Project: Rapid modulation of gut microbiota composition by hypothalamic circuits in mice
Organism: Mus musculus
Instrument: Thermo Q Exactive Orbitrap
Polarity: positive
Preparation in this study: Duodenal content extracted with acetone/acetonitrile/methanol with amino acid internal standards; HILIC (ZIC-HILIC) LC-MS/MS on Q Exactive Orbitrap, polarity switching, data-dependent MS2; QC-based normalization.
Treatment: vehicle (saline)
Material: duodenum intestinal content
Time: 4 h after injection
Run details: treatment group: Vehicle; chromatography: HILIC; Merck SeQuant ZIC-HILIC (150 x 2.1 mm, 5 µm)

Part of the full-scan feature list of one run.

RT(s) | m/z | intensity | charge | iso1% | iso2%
177 | 445.2450 | 5.9e4 | - | - | -
177 | 81.0643 | 4.6e4 | - | - | -
177 | 151.0866 | 3.6e4 | - | - | -
177 | 251.1852 | 2.9e4 | - | - | -
180 | 272.1601 | 8.2e5 | 1 | 17 | -
180 | 210.1487 | 4.4e5 | - | - | -
180 | 371.1920 | 4.2e5 | - | - | -
180 | 215.1025 | 3.2e5 | - | - | -
180 | 233.1130 | 3.1e5 | - | - | -
180 | 263.0693 | 2.0e5 | - | - | -
180 | 704.5218 | 1.8e5 | 1 | 49 | -
180 | 317.1890 | 1.1e5 | - | - | -
180 | 732.5524 | 7.6e4 | - | - | -
180 | 108.0807 | 6.9e4 | - | - | -
180 | 488.2529 | 6.5e4 | - | - | -
180 | 206.1022 | 6.3e4 | - | - | -
184 | 286.1759 | 1.5e5 | - | - | -
184 | 504.2618 | 7.3e4 | - | - | -
184 | 92.0368 | 4.4e4 | - | - | -
187 | 360.3619 | 1.1e6 | - | - | -
190 | 514.2831 | 1.5e6 | 1 | 24 | -
190 | 76.0736 | 1.2e6 | - | - | -
190 | 91.0518 | 1.1e6 | - | - | -
190 | 496.2720 | 1.1e6 | 1 | 32 | -
190 | 102.0913 | 8.3e5 | - | - | -
190 | 60.0447 | 3.9e5 | - | - | -
190 | 91.0509 | 2.8e5 | - | - | -
190 | 616.3297 | 1.7e5 | - | - | -
190 | 633.3553 | 1.0e5 | - | - | -
190 | 114.1267 | 9.2e4 | - | - | -
190 | 92.0021 | 8.3e4 | - | - | -
190 | 208.1194 | 7.7e4 | - | - | -
190 | 280.2633 | 5.9e4 | - | - | -
190 | 158.0812 | 5.4e4 | - | - | -
193 | 276.2684 | 1.2e6 | - | - | -
193 | 375.1868 | 1.1e6 | 1 | 18 | -
193 | 496.3087 | 8.5e5 | 1 | 28 | -
193 | 510.3271 | 3.0e5 | - | - | -
193 | 502.2687 | 2.3e5 | - | - | -
193 | 83.0405 | 2.3e5 | - | - | -
